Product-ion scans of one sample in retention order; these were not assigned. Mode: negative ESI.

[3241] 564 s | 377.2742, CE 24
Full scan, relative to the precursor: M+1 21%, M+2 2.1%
75.0937 821
85.9173 942
191.1983 975
283.0457 999
286.7809 890

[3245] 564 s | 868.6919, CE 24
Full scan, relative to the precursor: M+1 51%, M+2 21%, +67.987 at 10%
107.1147 679
124.0790 776
210.9348 917
213.7754 726
278.9627 922
335.1998 826
383.6503 832
464.5035 799
466.7262 850
686.5411 961
750.9941 999

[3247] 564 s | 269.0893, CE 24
59.0124 999
60.8859 126
92.0738 185
134.9514 172
141.8622 152
214.2145 173
267.2330 293

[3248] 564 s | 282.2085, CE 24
97.0156 681
248.7778 526
282.2059 999

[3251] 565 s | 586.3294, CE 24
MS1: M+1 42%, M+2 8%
59.9831 64
61.9870 999
92.0724 128
224.7763 97
245.8473 88
255.2346 235
318.9360 83
330.9275 98
521.1013 88

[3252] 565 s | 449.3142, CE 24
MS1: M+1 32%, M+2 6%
53.9931 806
97.0369 769
98.1288 909
181.9551 972
233.0709 904
249.9301 999
300.3447 868
312.3422 931

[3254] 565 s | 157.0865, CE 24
57.9743 63
59.0124 73
89.0230 40
98.9380 68
100.9325 283
113.0962 70
113.9252 215
115.9196 999
157.0865 175

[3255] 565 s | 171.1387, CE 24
59.0124 115
61.9870 195
83.0237 71
90.9243 99
125.8911 201
127.1117 311
142.0407 81
154.9468 197
169.0863 85
171.1387 999

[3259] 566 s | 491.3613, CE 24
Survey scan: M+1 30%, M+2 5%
61.9870 427
92.0706 397
92.0758 999
122.1200 326
238.9510 359
249.7464 355
281.2483 354

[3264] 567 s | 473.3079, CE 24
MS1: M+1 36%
56.9213 122
61.9869 752
83.1012 147
89.0939 160
92.0750 322
108.8589 161
134.8190 147
135.0723 182
180.8930 181
269.8078 171
341.0736 517
398.2363 186
399.1722 182
473.3062 999

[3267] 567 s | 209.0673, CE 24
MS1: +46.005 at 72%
61.9870 307
76.9686 639
92.0735 732
117.9462 392
117.9747 354
119.9616 384
191.0559 585
209.0665 999

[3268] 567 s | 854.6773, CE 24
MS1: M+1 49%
88.0408 440
89.0229 493
92.0747 999
125.1155 500
127.0284 474
206.1310 571
422.5024 579
531.1627 531
773.1346 602

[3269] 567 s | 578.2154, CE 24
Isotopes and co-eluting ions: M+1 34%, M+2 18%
51.9044 126
61.9871 999
64.9377 141
95.0385 151
169.1697 171
255.2341 207

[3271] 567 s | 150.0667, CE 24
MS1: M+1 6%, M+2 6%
57.9744 309
61.9868 435
63.9911 627
65.0131 999
65.9971 988
69.9452 356
83.0236 483
92.0238 579
118.8987 941
150.0667 415

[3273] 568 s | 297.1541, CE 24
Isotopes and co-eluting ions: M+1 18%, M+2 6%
92.0740 74
183.0119 25
271.2694 24
290.8920 23
297.1537 999

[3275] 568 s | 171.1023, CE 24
54.0842 78
61.9869 215
62.0259 80
89.0234 102
91.0171 81
92.0744 145
125.0966 185
125.8916 204
127.1118 232
134.8649 189
153.0910 118
168.8357 149
171.1022 999

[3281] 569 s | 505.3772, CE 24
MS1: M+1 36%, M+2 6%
59.0125 999
92.0766 76
174.8035 65
231.7636 58
282.1581 64

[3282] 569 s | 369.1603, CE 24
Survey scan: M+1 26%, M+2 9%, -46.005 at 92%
73.9305 884
160.0805 976
173.8540 999
183.0051 968

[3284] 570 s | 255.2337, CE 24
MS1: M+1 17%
253.2173 11
255.2334 999

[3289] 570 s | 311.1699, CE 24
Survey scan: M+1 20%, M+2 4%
66.8892 9
99.1139 8
122.1575 10
131.9547 9
183.0127 16
311.1696 999

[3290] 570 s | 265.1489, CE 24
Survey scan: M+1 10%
61.9871 348
92.0754 362
92.0857 246
149.8076 243
180.0326 335
265.1494 999

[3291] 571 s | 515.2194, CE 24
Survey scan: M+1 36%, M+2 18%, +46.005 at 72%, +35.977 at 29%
61.9871 470
92.0751 402
383.1202 999
510.1811 430

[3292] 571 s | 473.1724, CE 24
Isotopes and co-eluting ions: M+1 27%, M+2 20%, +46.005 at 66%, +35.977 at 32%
56.9588 250
61.9870 999
92.0725 750
92.0777 320
341.0720 499
418.4907 363

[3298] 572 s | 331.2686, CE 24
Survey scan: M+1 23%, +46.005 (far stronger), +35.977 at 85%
53.3985 125
59.5890 124
70.5705 138
83.6381 141
92.0756 294
102.1497 154
114.5038 147
128.3516 143
331.2683 999

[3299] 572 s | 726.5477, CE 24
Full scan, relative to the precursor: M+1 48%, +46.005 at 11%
80.0558 203
92.0755 331
117.9865 219
173.9496 232
176.1744 233
234.2544 312
279.2336 999
463.1030 283
473.9701 259
493.1049 269
601.4382 291

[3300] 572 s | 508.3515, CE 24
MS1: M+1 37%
53.9204 118
53.9503 128
59.0124 654
61.9870 999
92.0761 156
312.0596 146
477.1576 193

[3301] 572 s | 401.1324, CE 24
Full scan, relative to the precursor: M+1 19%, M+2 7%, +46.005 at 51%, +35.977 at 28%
108.9757 235
269.0343 999
270.0352 268
322.9068 255

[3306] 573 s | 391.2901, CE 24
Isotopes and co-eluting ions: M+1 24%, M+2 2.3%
59.0125 999

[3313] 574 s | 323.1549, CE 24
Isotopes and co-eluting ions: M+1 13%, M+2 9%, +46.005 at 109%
64.0769 215
80.0110 240
92.0706 268
191.0549 362
254.8841 243
255.2325 560
323.1555 999

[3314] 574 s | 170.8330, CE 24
51.9276 103
59.0126 223
61.9868 338
71.0493 149
95.8955 134
125.0961 241
125.8912 371
127.1118 539
168.8363 327
169.0861 185
170.8327 999

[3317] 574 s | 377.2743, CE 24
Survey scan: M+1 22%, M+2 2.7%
102.9149 694
108.0203 708
159.1572 763
228.2275 784
232.2360 999

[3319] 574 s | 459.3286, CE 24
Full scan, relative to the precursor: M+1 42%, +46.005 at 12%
55.9345 192
84.9165 190
92.0753 484
116.0153 218
140.0089 211
199.8320 212
235.8787 255
459.3254 999

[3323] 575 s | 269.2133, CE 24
59.0125 588
93.8978 98
156.9804 97
233.1097 120
267.2338 264
269.2137 999

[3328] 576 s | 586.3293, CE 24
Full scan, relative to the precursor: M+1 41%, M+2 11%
61.9870 999
74.9692 51
80.1135 57
92.0728 183
92.0782 100
148.1019 67
255.2334 222

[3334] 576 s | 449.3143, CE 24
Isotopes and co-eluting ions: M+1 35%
67.7143 591
243.2845 710
309.2602 970
395.8810 999

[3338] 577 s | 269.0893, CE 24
59.0125 999
60.0121 115
66.9565 103
179.8714 132
225.1853 185
252.7643 153
258.3138 150
266.2546 151
267.2338 307

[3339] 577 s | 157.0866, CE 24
57.9743 80
59.0124 67
98.9379 66
100.9324 312
113.9252 196
115.9197 999
157.0866 162

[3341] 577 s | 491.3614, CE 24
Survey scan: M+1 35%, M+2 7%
61.9294 405
92.0725 999
100.8622 429
205.2300 434
294.2338 493
373.0255 485
472.2811 473

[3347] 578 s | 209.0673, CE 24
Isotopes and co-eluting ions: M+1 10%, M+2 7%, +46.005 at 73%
61.9869 155
76.9686 192
117.0608 172
126.9999 182
154.1633 159
209.0664 999

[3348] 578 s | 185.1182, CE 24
59.0126 154
61.9870 210
115.9195 473
141.0916 230
141.1277 175
183.0052 137
185.1177 999

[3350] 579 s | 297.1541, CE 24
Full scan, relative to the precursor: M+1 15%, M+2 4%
67.0551 21
72.0313 20
92.0725 57
92.0773 30
94.0499 24
94.1182 25
121.0289 29
295.2286 28
297.1536 999

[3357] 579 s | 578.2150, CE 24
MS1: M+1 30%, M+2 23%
61.9870 999
94.9784 180
125.8181 161
197.4817 169
237.8349 196
268.3415 213

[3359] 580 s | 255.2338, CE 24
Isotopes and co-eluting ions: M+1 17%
253.2175 14
255.2334 999

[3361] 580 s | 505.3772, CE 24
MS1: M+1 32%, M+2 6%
59.0125 999
61.9872 62
147.8345 52
295.9933 52
495.4222 69

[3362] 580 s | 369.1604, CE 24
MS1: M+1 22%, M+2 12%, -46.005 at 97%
70.9056 450
88.9256 371
88.9423 353
111.0809 999
291.8262 489
311.1710 568

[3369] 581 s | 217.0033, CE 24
59.0124 539
61.9869 447
71.9125 116
73.0147 101
119.9778 113
125.8917 165
170.8865 228
171.8846 999
174.9918 406
215.0098 326
215.0528 159
217.0039 280

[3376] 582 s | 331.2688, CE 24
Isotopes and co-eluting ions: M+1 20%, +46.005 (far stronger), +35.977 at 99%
86.9918 168
92.0768 218
93.0073 175
112.8830 192
161.0983 226
322.1972 203
331.2679 999

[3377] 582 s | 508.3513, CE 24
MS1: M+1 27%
59.0124 336
61.9871 999
79.0436 96
84.0153 107
92.0750 298
119.9033 98
188.9922 115
191.1173 104
326.9742 121
403.7763 155
442.3732 145

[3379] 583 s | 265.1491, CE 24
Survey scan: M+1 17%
59.0309 119
61.9870 142
92.0753 222
220.1323 158
231.2784 138
265.1479 999

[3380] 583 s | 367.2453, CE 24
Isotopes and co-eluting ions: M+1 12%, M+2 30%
61.9869 999
108.8512 942
108.9417 772
140.1379 870
228.8488 894
254.2490 770

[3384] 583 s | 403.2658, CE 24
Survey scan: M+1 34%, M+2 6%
50.0058 47
54.0168 56
59.0124 85
61.9870 114
92.0731 87
269.0348 137
313.8935 69
377.4268 75
403.2653 999

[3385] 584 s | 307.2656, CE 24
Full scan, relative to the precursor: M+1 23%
51.2628 121
61.9868 130
121.9630 119
207.3937 137
307.2662 999

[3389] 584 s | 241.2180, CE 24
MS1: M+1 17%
53.0788 27
60.0519 31
61.9869 127
127.0798 33
215.2162 34
239.2024 67
241.2173 999

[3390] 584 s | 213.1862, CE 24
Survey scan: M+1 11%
61.9870 229
92.0735 113
167.8723 101
168.9888 68
180.0328 69
180.8584 74
197.9919 118
211.1351 59
211.1694 81
213.1859 999

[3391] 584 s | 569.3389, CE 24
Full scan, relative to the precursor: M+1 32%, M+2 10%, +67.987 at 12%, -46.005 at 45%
59.8889 223
92.0754 220
121.0285 285
139.0987 242
370.1939 296
391.2333 999
392.2346 291
510.2059 313

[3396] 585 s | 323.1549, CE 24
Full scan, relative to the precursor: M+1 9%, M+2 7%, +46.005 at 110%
56.0340 241
92.0754 362
213.7658 325
250.3098 396
287.9731 322
323.1573 999

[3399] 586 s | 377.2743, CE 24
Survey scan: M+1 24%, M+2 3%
82.0867 770
114.0499 922
225.9409 999
265.7236 892

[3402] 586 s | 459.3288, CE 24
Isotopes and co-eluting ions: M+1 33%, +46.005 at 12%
59.0122 158
92.0710 218
92.0764 370
459.3290 999

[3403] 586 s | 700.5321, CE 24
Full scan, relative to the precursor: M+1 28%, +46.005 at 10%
61.9870 999
92.0763 192
236.8474 183
255.2325 240
281.2492 513
282.2536 201
354.7539 206
610.5731 237

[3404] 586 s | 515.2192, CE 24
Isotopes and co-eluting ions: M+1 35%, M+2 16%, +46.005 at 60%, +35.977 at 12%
57.0384 156
64.0118 161
120.9204 175
125.8628 212
174.1939 190
231.2759 187
312.0161 234
383.1220 999
384.1216 402
387.8288 251

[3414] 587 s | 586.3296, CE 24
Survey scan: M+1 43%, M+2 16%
61.9871 999
101.9463 57
120.0439 53
207.9279 62
255.2339 172
261.7464 61
267.0973 58
463.8703 70

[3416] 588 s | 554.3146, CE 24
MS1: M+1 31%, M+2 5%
53.0056 66
61.9870 999
116.9277 98
164.9549 97
278.1075 71
305.1557 79
539.4069 82
546.4636 87

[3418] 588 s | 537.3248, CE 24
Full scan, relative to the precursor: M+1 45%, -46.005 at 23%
50.9524 178
61.9869 999
69.9373 212
92.0769 256
96.0942 258
178.0486 214
309.7361 225
459.3294 647
522.5588 292

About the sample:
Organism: Homo sapiens
Mass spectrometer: Thermo Q Exactive Orbitrap
Strain: K562
Material: cultured cells
Genotype: IFITM3 overexpression
Sample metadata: group: K562 Oe-IFITM3; chromatography: Reversed phase; ACQUITY UPLC HSS T3 (150 x 2.1mm,1.8um)
Dataset: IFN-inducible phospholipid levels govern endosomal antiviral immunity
